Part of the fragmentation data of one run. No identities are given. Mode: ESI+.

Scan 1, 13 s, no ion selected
629.4725(9) 630.4769(7) 632.4212(26) 633.4048(5) 643.4908(18) 644.6479(6)
655.4742(38) 656.4084(24) 657.4972(71) 658.4509(42) 659.5119(11) 661.3348(5)
683.5711(5) 685.5307(16) 686.4726(14) 687.5584(9) 714.5836(5) 728.5576(21)
732.6315(6) 738.5300(5) 739.4698(7) 740.5271(38) 741.6352(25) 742.5085(100)
743.5188(45) 744.5510(17) 753.7449(6) 757.5900(6) 758.5635(6) 769.7548(5)
770.6199(28) 771.4818(24) 772.4603(6) 822.6249(9) 824.6448(14) 840.3735(5)

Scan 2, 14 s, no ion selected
508.1398(4) 629.5189(5) 632.4697(9) 633.4550(4) 643.4137(16) 655.4443(28)
656.3914(16) 657.4658(50) 658.5187(13) 659.5829(6) 672.5625(5) 685.4793(19)
686.6337(3) 714.5393(10) 716.5834(3) 728.5635(9) 729.4587(9) 736.5412(7)
739.5988(7) 740.5668(33) 741.5530(20) 742.5445(100) 743.4583(41) 744.4995(18)
745.5498(4) 755.3599(5) 758.6277(6) 759.5911(3) 760.6314(4) 768.4365(3)
770.5257(41) 771.6089(20) 823.8640(3) 824.5891(15) 825.7172(7) 826.7924(6)

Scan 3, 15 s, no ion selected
536.4193(4) 630.4839(6) 632.4394(28) 633.4760(10) 643.4222(18) 655.5769(29)
656.4993(25) 657.4725(65) 658.4405(29) 659.4781(9) 671.3731(8) 685.5095(21)
686.5973(7) 713.3730(7) 714.5984(8) 715.3433(4) 728.4939(33) 729.5267(9)
735.4369(4) 736.4724(5) 739.5876(11) 740.5330(20) 741.5375(20) 742.5193(100)
743.5338(66) 744.6487(12) 746.5024(4) 768.5284(5) 770.5820(28) 771.6397(5)
799.5068(5) 822.6328(5) 824.6309(7) 825.6318(12) 826.5977(5) 827.7469(4)

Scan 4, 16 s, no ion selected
508.0950(5) 602.6672(6) 629.4849(9) 630.4835(6) 632.4298(14) 633.4835(7)
643.5601(12) 655.4505(21) 656.5087(10) 657.5522(62) 658.4126(21) 659.6206(6)
660.6801(5) 673.2132(6) 685.5091(25) 686.5797(6) 708.3311(5) 715.6154(10)
728.6285(16) 729.3511(7) 737.6182(7) 739.5907(11) 740.4648(42) 741.5150(32)
742.5334(100) 743.6440(39) 744.5066(14) 756.4706(7) 770.5118(27) 771.6105(9)
772.5096(9) 798.5355(10) 824.6477(13) 825.5272(11) 826.8406(9) 840.7177(6)

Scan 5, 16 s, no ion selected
532.3350(5) 630.5656(6) 632.5127(19) 643.5154(12) 655.4873(44) 656.3747(15)
657.4495(61) 658.4105(35) 659.6102(6) 684.5945(8) 685.5283(20) 686.5378(7)
714.4163(10) 727.5048(8) 728.4899(19) 736.6044(7) 737.5796(7) 738.4199(6)
739.5396(16) 740.4816(40) 741.5189(42) 742.5258(100) 743.4962(57) 744.5804(19)
755.8751(7) 759.3820(7) 760.2641(8) 770.5726(25) 771.5873(22) 780.2814(8)
798.5316(6) 812.7509(5) 822.5173(9) 823.6751(6) 824.6644(18) 825.7215(5)

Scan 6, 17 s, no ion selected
522.3998(11) 629.6548(6) 632.4972(27) 634.7511(4) 641.2020(5) 643.5795(10)
655.5206(42) 656.4729(15) 657.4708(71) 658.5107(23) 659.6227(7) 678.4184(4)
683.8340(4) 685.5739(20) 686.4203(7) 687.5437(5) 712.5305(4) 714.5234(17)
728.5228(4) 729.4781(9) 736.4562(5) 739.4997(7) 740.5233(45) 741.5546(15)
742.5689(100) 743.5886(49) 744.5051(11) 770.6185(18) 771.6031(9) 772.8190(5)
798.7079(8) 811.0005(4) 823.8577(5) 824.5632(16) 826.5748(10) 838.6287(5)

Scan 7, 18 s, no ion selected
629.3459(5) 632.4150(8) 633.4067(4) 643.3784(18) 644.5169(7) 654.4122(4)
655.4480(21) 656.4637(14) 657.4813(72) 658.5059(38) 659.4983(4) 685.5266(20)
686.5241(9) 687.6684(5) 716.6046(4) 728.5853(12) 729.5369(9) 739.5289(18)
740.4678(24) 741.5359(21) 742.5142(100) 743.5306(43) 744.5331(7) 753.6542(7)
754.5596(7) 756.7405(6) 758.3378(10) 768.3951(9) 769.6708(4) 770.6389(39)
771.6477(7) 772.7184(5) 799.8916(5) 824.5817(11) 825.6943(4) 838.4705(5)

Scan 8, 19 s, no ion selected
629.5732(4) 632.3985(19) 633.3792(5) 639.5006(6) 643.4686(14) 654.4807(7)
655.4558(22) 656.4587(20) 657.4500(84) 658.4743(33) 659.4415(10) 683.2684(5)
685.5242(18) 686.5848(16) 714.4017(9) 728.5050(27) 729.5353(12) 736.1846(5)
737.4695(5) 739.6571(13) 740.5272(27) 741.6598(16) 742.5258(100) 743.4907(48)
744.5383(24) 768.6210(4) 769.6923(7) 770.5422(34) 771.7075(12) 794.3348(8)
823.7766(8) 824.6750(14) 825.5798(10) 826.5983(6) 827.7146(6) 841.5927(5)

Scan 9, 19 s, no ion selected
519.3505(7) 632.3709(9) 633.3727(8) 643.4776(15) 644.6913(6) 655.4297(24)
656.4718(11) 657.5427(49) 658.4294(30) 659.3886(10) 660.5228(7) 685.6604(18)
686.4161(8) 714.4512(10) 728.6387(13) 729.3512(16) 736.5684(5) 737.5989(4)
739.5191(15) 740.5641(51) 741.6133(38) 742.5034(100) 743.6470(53) 744.5444(21)
758.3967(9) 768.4821(8) 769.6054(6) 770.5734(28) 771.4681(10) 772.6452(8)
797.8209(6) 813.5392(4) 823.5936(11) 824.6218(25) 825.7537(8) 845.4186(6)

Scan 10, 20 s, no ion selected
519.3195(7) 629.6181(7) 632.3845(18) 633.4032(12) 643.4002(8) 644.3580(12)
655.3957(15) 656.4636(33) 657.4500(41) 658.4974(25) 685.5438(11) 686.4537(17)
714.6406(14) 721.4622(5) 728.5366(28) 729.5838(6) 730.6260(6) 735.5280(6)
736.7216(5) 739.3549(14) 740.5394(38) 741.4409(38) 742.5404(100) 743.5516(45)
744.7809(10) 745.5562(11) 756.6133(6) 757.4326(9) 758.6135(15) 770.5794(36)
771.5281(27) 798.3961(7) 811.5833(16) 822.5549(11) 824.6132(17) 825.8890(7)

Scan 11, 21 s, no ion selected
508.2545(4) 509.3345(7) 629.5371(7) 632.4177(16) 643.4716(7) 655.4445(15)
656.3913(14) 657.4886(62) 658.5046(21) 659.5928(5) 685.5061(6) 686.5174(7)
714.6342(11) 715.4624(4) 728.6291(20) 729.4973(9) 738.7515(5) 739.6450(8)
740.5072(30) 741.5070(20) 742.5118(100) 743.4790(49) 744.4834(19) 755.8519(4)
768.5642(5) 769.9084(7) 770.5812(28) 771.5377(18) 798.6951(9) 807.0847(12)
822.5831(8) 824.5743(20) 825.5343(5) 826.7915(4) 834.0000(8) 840.5678(6)

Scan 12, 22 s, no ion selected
570.0000(4) 632.4484(20) 633.3721(4) 634.3353(4) 643.7073(6) 645.7500(4)
654.5839(6) 655.4295(39) 656.5269(14) 657.4620(44) 658.4660(28) 685.5783(7)
686.6004(5) 713.4909(5) 714.4930(18) 725.3467(4) 728.5226(10) 729.5675(9)
737.5960(6) 739.5046(13) 740.5292(44) 741.5472(16) 742.5276(100) 743.5665(32)
744.5245(16) 758.6450(7) 768.7440(5) 769.4737(4) 770.5920(26) 771.6639(8)
773.7315(4) 774.7500(4) 812.7503(5) 822.6640(7) 824.6645(16) 826.4598(4)

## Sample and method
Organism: Homo sapiens
MS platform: TSQ Altis
Sample: material: postmortem brain, Brodmann area 38; treatment: /; sample source: Brodmann area 38
Data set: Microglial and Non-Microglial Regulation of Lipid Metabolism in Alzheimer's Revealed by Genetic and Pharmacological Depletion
